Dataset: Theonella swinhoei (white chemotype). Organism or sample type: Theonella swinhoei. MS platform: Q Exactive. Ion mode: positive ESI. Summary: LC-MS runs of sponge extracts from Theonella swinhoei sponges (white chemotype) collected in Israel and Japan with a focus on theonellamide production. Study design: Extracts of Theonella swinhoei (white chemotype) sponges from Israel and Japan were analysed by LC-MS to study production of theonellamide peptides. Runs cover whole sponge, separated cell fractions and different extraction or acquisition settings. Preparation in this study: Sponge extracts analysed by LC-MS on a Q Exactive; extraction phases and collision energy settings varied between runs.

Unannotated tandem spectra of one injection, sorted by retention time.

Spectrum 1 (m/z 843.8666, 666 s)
<Mz>120.0807 165.0698 166.0775 181.1009 194.0725 209.0958 210.0993 226.1220 448.2541</Mz>
<intensity>42 56 87 278 51 1000 191 156 47</intensity>

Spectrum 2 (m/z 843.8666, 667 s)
<Mz>120.0807 165.0696 166.0779 181.1008 194.0726 209.0959 210.0992 226.1225 448.2547 544.2863 756.3077 828.4390</Mz>
<intensity>41 45 91 272 46 1000 186 175 54 53 43 43</intensity>

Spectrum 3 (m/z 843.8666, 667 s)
<Mz>120.0805 166.0775 181.1009 209.0959 210.0994 226.1223 448.2545 562.2984 756.3102 828.4392</Mz>
<intensity>57 109 219 1000 189 159 57 59 74 83</intensity>

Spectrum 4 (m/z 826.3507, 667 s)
<Mz>120.0805 165.0695 166.0774 181.1019 182.1048 194.0730 209.0962 210.0996 226.1228 250.8022 286.3169 490.4346 565.2643</Mz>
<intensity>43 53 85 306 60 56 1000 210 188 40 51 54 47</intensity>

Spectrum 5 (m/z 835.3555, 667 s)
<Mz>166.0772 181.1012 194.0708 209.0961 210.0993 226.1227</Mz>
<intensity>64 489 53 1000 109 110</intensity>

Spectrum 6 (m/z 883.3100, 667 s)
<Mz>165.0697 166.0775 169.1012 181.1012 197.0963 207.1122 209.0959 210.0993 212.0070 214.0042 224.1070 225.0906 226.1225 227.1258 240.1020 242.1174 360.1907 492.1694 579.3491 795.2686 802.3113 803.3124 804.3118 805.3137 840.3406</Mz>
<intensity>61 127 79 267 90 53 1000 139 87 126 176 139 336 71 77 157 57 113 72 66 446 258 712 265 71</intensity>

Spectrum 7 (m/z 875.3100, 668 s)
<Mz>165.0684 166.0782 181.1011 209.0956 210.0992 226.1221 363.3024 366.2024 371.0812 713.4374 726.8564 767.2896</Mz>
<intensity>49 73 313 1000 149 329 75 72 69 79 104 81</intensity>

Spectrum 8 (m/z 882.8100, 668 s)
<Mz>165.0700 166.0779 181.1011 182.1047 184.1126 194.0726 197.0965 209.0959 210.0996 212.0065 214.0041 224.1065 225.0909 226.1224 227.1265 240.1017 242.1174 360.1915 492.1727 579.3525 690.7240 802.3120 803.3134 804.3120 805.3119 840.3453</Mz>
<intensity>77 109 282 47 44 63 67 1000 187 100 97 153 164 363 78 68 136 47 93 101 51 745 408 968 130 60</intensity>

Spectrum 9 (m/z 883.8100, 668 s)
<Mz>165.0698 166.0775 181.1010 194.0724 209.0958 210.0992 212.0064 214.0050 224.1066 225.0917 226.1223 227.1260 242.1173 360.1913 492.1736 579.3489 659.7023 795.2693 795.7662 802.3115 803.3156 804.3115 805.3148 862.4052</Mz>
<intensity>61 124 208 65 860 163 81 90 122 100 291 69 68 55 141 103 42 87 63 512 376 1000 431 59</intensity>

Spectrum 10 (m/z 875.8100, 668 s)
<Mz>121.1201 165.0701 166.0774 181.1012 209.0958 210.0988 211.7764 214.8534 226.1230 246.2136 453.2809 566.4241 776.2946</Mz>
<intensity>54 61 79 174 1000 134 74 74 212 80 88 107 100</intensity>

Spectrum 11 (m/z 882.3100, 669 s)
<Mz>166.0778 181.1012 209.0959 210.0992 212.0068 214.0041 224.1070 225.0905 226.1225 242.1172 360.1923 492.1763 579.3505 680.7214 689.7253 698.7302 699.2312 802.3132 803.3148 804.3115</Mz>
<intensity>79 133 648 91 78 95 43 76 231 66 52 101 106 45 48 43 41 878 376 1000</intensity>

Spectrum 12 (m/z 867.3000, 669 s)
<Mz>120.0808 165.0696 166.0777 167.0852 170.0965 181.1008 182.1045 184.1118 194.0726 195.0803 209.0958 210.0992 212.1066 213.1099 226.1222 492.1727 847.4658 865.4725</Mz>
<intensity>132 81 110 149 41 279 52 95 47 165 1000 163 812 105 165 62 64 66</intensity>

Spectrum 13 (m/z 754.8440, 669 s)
<Mz>166.0773 181.1008 198.0927 209.0957 210.0986 226.1220 256.7704 511.2412 517.3690</Mz>
<intensity>89 337 51 1000 86 215 47 49 44</intensity>

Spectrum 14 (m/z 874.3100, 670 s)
<Mz>165.0696 166.0776 167.0847 181.1010 184.1120 194.0732 195.0799 209.0959 210.0995 212.1066 226.1223 360.1935 492.1747</Mz>
<intensity>73 125 48 283 55 65 54 1000 141 211 237 57 56</intensity>

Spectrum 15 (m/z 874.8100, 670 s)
<Mz>165.0695 166.0775 167.0848 181.1009 182.1046 184.1115 191.0851 194.0721 195.0801 209.0957 210.0993 212.1067 226.1221</Mz>
<intensity>77 147 53 325 48 45 54 73 63 1000 163 233 193</intensity>

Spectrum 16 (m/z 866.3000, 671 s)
<Mz>120.0806 165.0696 166.0773 167.0844 181.1009 182.1047 194.0724 195.0801 209.0958 210.0993 212.1069 226.1224</Mz>
<intensity>67 81 177 56 302 53 58 52 1000 172 186 148</intensity>

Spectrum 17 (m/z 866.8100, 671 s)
<Mz>120.0808 165.0698 166.0776 181.1009 182.1050 184.1120 194.0725 195.0796 209.0959 210.0994 212.1068 226.1224</Mz>
<intensity>59 88 130 336 53 43 75 50 1000 197 158 149</intensity>

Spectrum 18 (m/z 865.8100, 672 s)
<Mz>120.0811 165.0697 166.0776 181.1010 182.1043 194.0721 209.0959 210.0993 212.1064 226.1223</Mz>
<intensity>59 78 140 302 48 70 1000 153 46 161</intensity>

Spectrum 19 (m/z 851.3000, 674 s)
<Mz>165.0696 166.0775 181.1011 182.1045 194.0728 209.0959 210.0990 226.1227</Mz>
<intensity>51 184 317 41 41 1000 182 213</intensity>

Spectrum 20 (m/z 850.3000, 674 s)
<Mz>120.0806 165.0699 166.0773 181.1009 182.1041 209.0959 210.0992 226.1221</Mz>
<intensity>56 48 115 291 44 1000 187 128</intensity>

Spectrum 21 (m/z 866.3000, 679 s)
<Mz>120.0811 165.0695 166.0776 181.1012 182.1046 194.0723 209.0960 210.0995 226.1225</Mz>
<intensity>47 88 147 319 50 72 1000 152 134</intensity>

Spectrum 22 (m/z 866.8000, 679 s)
<Mz>120.0808 165.0697 166.0775 181.1011 191.0856 194.0725 209.0959 210.0995 226.1226</Mz>
<intensity>49 78 167 311 40 67 1000 173 146</intensity>

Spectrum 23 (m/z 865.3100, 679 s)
<Mz>120.0811 165.0694 166.0775 181.1010 182.1046 194.0721 209.0959 210.0992 226.1222</Mz>
<intensity>59 78 151 312 51 74 1000 164 135</intensity>

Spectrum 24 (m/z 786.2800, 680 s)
<Mz>120.0808 165.0696 166.0775 181.1009 182.1044 194.0723 209.0958 210.0992 226.1222</Mz>
<intensity>54 52 126 317 59 61 1000 195 144</intensity>

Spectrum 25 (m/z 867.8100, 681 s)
<Mz>120.0808 165.0697 166.0774 181.1009 182.1043 191.0853 194.0725 209.0958 210.0992 226.1222</Mz>
<intensity>69 95 160 336 76 44 71 1000 224 136</intensity>

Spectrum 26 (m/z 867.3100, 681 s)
<Mz>120.0809 165.0697 166.0776 181.1009 182.1045 191.0850 194.0724 209.0958 210.0992 226.1223</Mz>
<intensity>72 100 153 348 68 45 75 1000 192 143</intensity>

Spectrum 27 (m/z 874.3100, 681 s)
<Mz>165.0696 166.0775 181.1010 182.1042 191.0856 194.0725 209.0959 210.0992 226.1223</Mz>
<intensity>79 135 309 50 40 80 1000 163 158</intensity>

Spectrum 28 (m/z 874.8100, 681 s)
<Mz>165.0696 166.0775 181.1009 182.1046 191.0851 194.0724 209.0958 210.0991 226.1223</Mz>
<intensity>82 146 326 56 43 79 1000 177 167</intensity>

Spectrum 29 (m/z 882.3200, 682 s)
<Mz>165.0697 166.0776 181.1009 182.1045 191.0853 194.0726 209.0958 210.0992 226.1220</Mz>
<intensity>86 133 306 42 41 59 1000 168 152</intensity>

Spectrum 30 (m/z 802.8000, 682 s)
<Mz>120.0809 165.0697 166.0775 181.1010 182.1044 194.0724 209.0959 210.0991 226.1223</Mz>
<intensity>47 52 111 286 45 60 1000 177 158</intensity>

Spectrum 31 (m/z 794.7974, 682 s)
<Mz>120.0809 165.0697 166.0775 181.1010 182.1043 194.0724 209.0959 210.0991 226.1223</Mz>
<intensity>47 50 109 285 46 57 1000 179 163</intensity>

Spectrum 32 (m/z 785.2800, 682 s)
<Mz>120.0807 165.0696 166.0776 181.1010 194.0723 209.0958 210.0992 226.1223</Mz>
<intensity>46 58 148 309 60 1000 160 115</intensity>

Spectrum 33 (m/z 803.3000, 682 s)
<Mz>120.0809 165.0697 166.0775 181.1010 182.1043 194.0724 209.0959 210.0991 226.1223</Mz>
<intensity>50 53 111 302 46 59 1000 181 163</intensity>

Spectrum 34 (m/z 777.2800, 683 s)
<Mz>120.0807 166.0779 181.1012 194.0731 209.0958 210.0995 226.1225</Mz>
<intensity>44 98 260 54 1000 160 141</intensity>

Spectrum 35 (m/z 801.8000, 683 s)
<Mz>120.0810 165.0697 166.0776 181.1010 182.1044 194.0725 209.0959 210.0991 226.1223</Mz>
<intensity>46 47 102 278 41 57 1000 159 151</intensity>

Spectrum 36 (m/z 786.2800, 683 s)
<Mz>120.0809 165.0697 166.0775 181.1009 182.1043 194.0724 209.0958 210.0992 226.1223</Mz>
<intensity>55 60 118 287 54 66 1000 173 135</intensity>

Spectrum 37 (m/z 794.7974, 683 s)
<Mz>120.0809 165.0697 166.0775 181.1010 182.1043 194.0726 209.0959 210.0992 226.1224</Mz>
<intensity>53 47 107 290 43 60 1000 186 154</intensity>

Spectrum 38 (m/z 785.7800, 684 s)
<Mz>165.0699 166.0777 181.1006 194.0724 209.0957 210.0989 226.1228</Mz>
<intensity>42 126 237 41 1000 188 130</intensity>

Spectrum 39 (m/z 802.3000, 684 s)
<Mz>120.0809 165.0695 166.0776 181.1010 182.1044 194.0725 209.0959 210.0992 226.1224</Mz>
<intensity>56 47 104 283 46 56 1000 167 155</intensity>

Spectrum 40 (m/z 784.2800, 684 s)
<Mz>166.0774 181.1009 209.0957 210.0985 226.1221 307.2972 393.1758 469.8459 532.2825 536.8228 670.8003</Mz>
<intensity>71 375 1000 102 50 54 57 46 48 63 53</intensity>

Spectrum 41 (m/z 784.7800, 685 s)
<Mz>166.0774 168.8608 181.1012 209.0959 210.0992 226.1227 434.3111 610.5755 680.2033</Mz>
<intensity>99 43 370 1000 113 120 59 60 61</intensity>

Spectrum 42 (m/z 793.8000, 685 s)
<Mz>120.0809 165.0695 166.0775 181.1010 194.0722 209.0959 210.0992 226.1224</Mz>
<intensity>61 44 100 257 50 1000 157 160</intensity>

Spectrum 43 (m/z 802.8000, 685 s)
<Mz>120.0810 165.0698 166.0776 181.1011 194.0724 209.0960 210.0993 226.1225</Mz>
<intensity>87 46 109 272 56 1000 178 154</intensity>

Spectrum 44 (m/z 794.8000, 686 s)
<Mz>120.0808 165.0699 166.0775 181.1010 194.0722 209.0960 210.0991 226.1224</Mz>
<intensity>58 44 91 285 53 1000 173 146</intensity>

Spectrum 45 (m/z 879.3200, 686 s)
<Mz>165.0699 166.0778 181.1008 194.0729 209.0959 210.0996 226.1229</Mz>
<intensity>72 179 386 78 1000 166 175</intensity>

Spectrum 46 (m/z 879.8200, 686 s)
<Mz>165.0696 166.0777 181.1012 182.1047 209.0961 210.0992 226.1213 584.8675 645.9866</Mz>
<intensity>65 68 413 58 1000 186 151 44 42</intensity>

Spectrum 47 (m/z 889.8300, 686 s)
<Mz>165.0698 166.0777 181.1008 194.0726 209.0959 210.0992 226.1234</Mz>
<intensity>127 142 376 44 1000 198 164</intensity>

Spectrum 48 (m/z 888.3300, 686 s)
<Mz>165.0696 166.0774 181.1012 182.1042 194.0731 209.0959 210.0997 226.1223</Mz>
<intensity>75 142 325 43 74 1000 154 151</intensity>

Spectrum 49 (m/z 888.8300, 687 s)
<Mz>165.0695 166.0772 181.1010 194.0724 209.0959 210.0986 226.1226</Mz>
<intensity>44 109 321 82 1000 164 150</intensity>

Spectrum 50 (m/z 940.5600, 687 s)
<Mz>895.5560 896.5656 897.5672 898.5649</Mz>
<intensity>54 1000 576 157</intensity>

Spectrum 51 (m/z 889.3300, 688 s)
<Mz>166.0775 181.1011 194.0729 209.0957 210.0992 226.1217 445.1904 693.5672</Mz>
<intensity>113 341 62 1000 90 81 74 82</intensity>
